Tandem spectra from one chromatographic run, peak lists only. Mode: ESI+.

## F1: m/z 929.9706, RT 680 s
929.967 999
912.947 72
59.063 53
926.962 17
912.997 15
430.385 15
894.923 14
912.905 13
897.881 11
897.840 11
869.822 8
911.961 7
847.823 7
912.858 6
630.537 6
608.605 5

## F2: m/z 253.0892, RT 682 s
195.036 999
116.968 746
59.063 414
253.088 118
134.979 57
114.953 39
88.938 35
152.990 31

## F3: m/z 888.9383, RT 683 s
888.946 999
871.915 470
856.825 88
853.882 58
853.911 46
339.323 46
155.176 40
871.741 39
269.257 37
856.795 35
311.292 33
603.535 32
753.816 29
59.063 28
141.161 25
824.822 23
171.136 17
241.212 16
239.266 16
367.348 15
353.340 15
325.305 14
255.225 13
57.074 12
227.202 12
871.834 12
211.248 12
185.150 11
99.124 11
143.106 9

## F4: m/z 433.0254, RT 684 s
238.998 999
433.025 892
269.000 598
217.018 311
186.996 277
239.108 218
104.992 193
195.031 172
314.996 125
303.005 92
221.002 78
205.010 76
135.001 61
263.045 29

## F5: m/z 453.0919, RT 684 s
259.065 999
217.016 313
453.093 160

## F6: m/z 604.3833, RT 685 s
604.380 999
263.164 521
177.128 341
207.103 255
475.225 126
121.064 56
177.149 42
410.247 32
219.136 29
87.044 28
531.298 27
441.328 25
236.975 24
163.078 20
544.217 18
475.245 17
439.973 17
440.073 17
186.969 11

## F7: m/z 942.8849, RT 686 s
942.879 999
645.616 346
925.853 204
643.597 146
647.628 112
593.581 90
669.616 88
619.605 68
925.961 59
910.858 35
369.351 35
641.586 32
619.588 30
627.530 27
599.481 22
599.507 22
882.900 20
601.523 19
910.903 17
671.622 15
629.537 15
926.005 14
882.887 14
882.573 13
925.751 12
669.649 11
671.642 10
621.617 10
59.064 10
619.636 9
617.582 9
882.734 8
802.698 8
748.787 7

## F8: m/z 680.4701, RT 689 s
663.451 999
607.391 338
551.327 265
495.266 218
439.200 43

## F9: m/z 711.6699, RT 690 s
711.676 999
651.297 289
59.063 254
569.308 221
217.019 150
591.295 135
651.235 94
59.072 60
651.322 41
195.044 26
651.406 24
455.017 20
195.031 13

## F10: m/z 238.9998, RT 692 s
239.000 999
116.967 176
196.041 134
105.033 98
197.054 72
163.070 66
180.981 60
122.980 46
98.974 41
144.972 37
152.894 25
80.952 19

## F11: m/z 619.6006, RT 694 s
619.600 999
425.197 56
559.121 43
559.231 43
455.016 39
71.088 36
57.072 23

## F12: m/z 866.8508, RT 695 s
593.584 999
866.849 667
579.531 234
551.502 127
849.833 108
565.552 97
806.595 62
621.616 59

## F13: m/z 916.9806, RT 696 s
916.973 999
899.951 756
881.941 158
884.842 116
897.834 96
881.981 69
851.521 67
841.890 56
899.884 51
839.466 51
796.853 41
59.063 38
898.964 35
881.889 33
353.343 33
503.524 24
209.207 23
898.890 21
311.297 21
863.924 21
856.882 21
834.778 20
633.645 18
255.225 17
899.536 16
883.837 16

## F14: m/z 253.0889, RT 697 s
195.036 999
116.968 828
59.063 410
253.089 128
134.978 63
88.938 34
114.951 31
152.991 28

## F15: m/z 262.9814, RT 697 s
262.981 999
195.034 603
104.992 516
116.969 131
220.970 73
101.004 50
98.978 49

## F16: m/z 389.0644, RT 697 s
195.036 999
116.968 323
371.054 216
389.062 61
134.979 45
152.987 21

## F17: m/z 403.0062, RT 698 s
238.998 999
403.005 542
321.004 464
342.954 362
342.934 242
282.971 176
282.928 147
195.039 73
80.952 63
320.987 62
262.976 28

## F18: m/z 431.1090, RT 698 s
237.084 999
195.036 672
116.968 203
431.107 106
134.979 39
152.990 33

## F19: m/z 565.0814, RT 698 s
371.056 999
195.037 319
565.083 191
329.011 138
116.968 67
310.995 50
353.041 32
268.951 32

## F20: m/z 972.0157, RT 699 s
972.017 999
955.000 102
674.641 68
59.063 56
673.643 46
672.629 45
674.666 42
864.551 32
698.654 25
602.519 24
954.864 24
640.316 22
671.615 20
648.658 19
671.645 18
911.881 18
762.508 17
697.649 17
949.855 16
936.666 15
652.605 15
954.902 14
672.657 13
846.549 13
369.357 13
370.361 12
889.888 9
875.766 9
672.598 8
651.605 7
628.544 7
954.930 7
863.566 6
833.738 6
673.671 6
954.961 6

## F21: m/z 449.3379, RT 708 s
449.338 999
59.063 664
195.037 343
238.998 328
388.942 230
318.985 216
389.085 169
197.037 153
388.997 134
255.095 131
217.015 129
361.032 126
321.007 122
116.969 120
262.968 114
196.040 106
404.967 106
278.989 101
344.965 98
391.071 81
254.971 75
345.021 72
284.971 72
344.899 72
373.060 71
232.991 71
386.930 69
280.928 69
328.998 67
362.882 67
363.009 67
128.953 66
173.079 61
380.942 61
362.902 59
306.993 58

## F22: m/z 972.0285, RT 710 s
972.016 999
955.000 401
650.651 66
649.646 43
954.892 41
936.685 36
59.063 36
846.547 28
939.918 25
906.633 21
698.646 18
864.553 18
936.984 17
670.620 15
953.995 15
953.745 13
876.587 13
648.642 12
864.588 11
622.631 11
697.642 11
883.881 11
370.352 10
911.958 9
906.672 9
622.298 9
891.863 9
873.794 9
893.904 8
894.612 8
792.549 8
674.665 8

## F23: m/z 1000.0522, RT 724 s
1000.047 999
983.029 356
982.925 34
676.658 30
59.063 27
939.895 26
982.887 22
700.659 15
650.659 15
675.657 13
699.671 10
939.809 7
939.932 7

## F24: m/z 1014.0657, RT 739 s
1014.066 999
997.047 379
979.025 32
59.062 24
953.874 24
996.021 14

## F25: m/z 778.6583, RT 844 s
743.620 999
778.660 744
761.635 275
473.329 159
491.338 153
221.048 130
237.043 111
725.611 59
479.299 31
461.292 30
209.011 29
489.323 28
253.039 28
731.581 25
507.336 23

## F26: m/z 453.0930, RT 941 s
259.065 999
453.092 340
217.018 317
277.078 23

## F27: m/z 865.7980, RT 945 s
865.793 999
805.594 329
59.063 77
787.583 50

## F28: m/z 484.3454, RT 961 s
411.265 999
355.204 350
231.077 164
175.015 146
467.329 53

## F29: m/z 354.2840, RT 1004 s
354.285 999
103.076 387
175.133 258
186.995 224
271.975 145
269.000 138
59.062 96
104.993 88
312.975 87
337.226 84
59.052 84
273.257 78
87.044 69
337.269 65
233.985 62
128.953 60
294.009 57
337.308 52
319.263 50
232.986 48
294.204 48
118.121 48
195.036 44
293.958 30
189.967 29
119.069 27
312.010 25
101.096 25
148.888 24
163.131 22
57.070 19
116.968 17
250.997 17
107.969 16
89.059 13
271.999 12

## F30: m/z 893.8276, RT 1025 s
893.826 999
858.704 195
846.674 110
876.718 110
828.657 103
59.063 66
576.369 37
592.387 31
323.097 25
699.492 22
816.642 20
828.692 18
339.101 15
324.095 10
876.689 8
816.630 8
594.391 7

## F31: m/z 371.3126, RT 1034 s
195.036 999
116.968 466
329.008 300
59.063 274
310.998 199
268.950 118
353.044 68
184.855 60
134.979 59
129.055 47
268.264 33
293.005 31
159.014 28
288.943 28
232.983 28
295.001 24

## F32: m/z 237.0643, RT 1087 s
116.968 999
195.036 799
98.976 180
158.996 103
134.979 88
88.938 62
159.032 56
114.953 46
152.990 33
177.007 24

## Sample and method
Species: Mus musculus
Health: diabetic
Material: Plasma
Genotype: db/db diabetic
Method: positive ion mode
Dataset: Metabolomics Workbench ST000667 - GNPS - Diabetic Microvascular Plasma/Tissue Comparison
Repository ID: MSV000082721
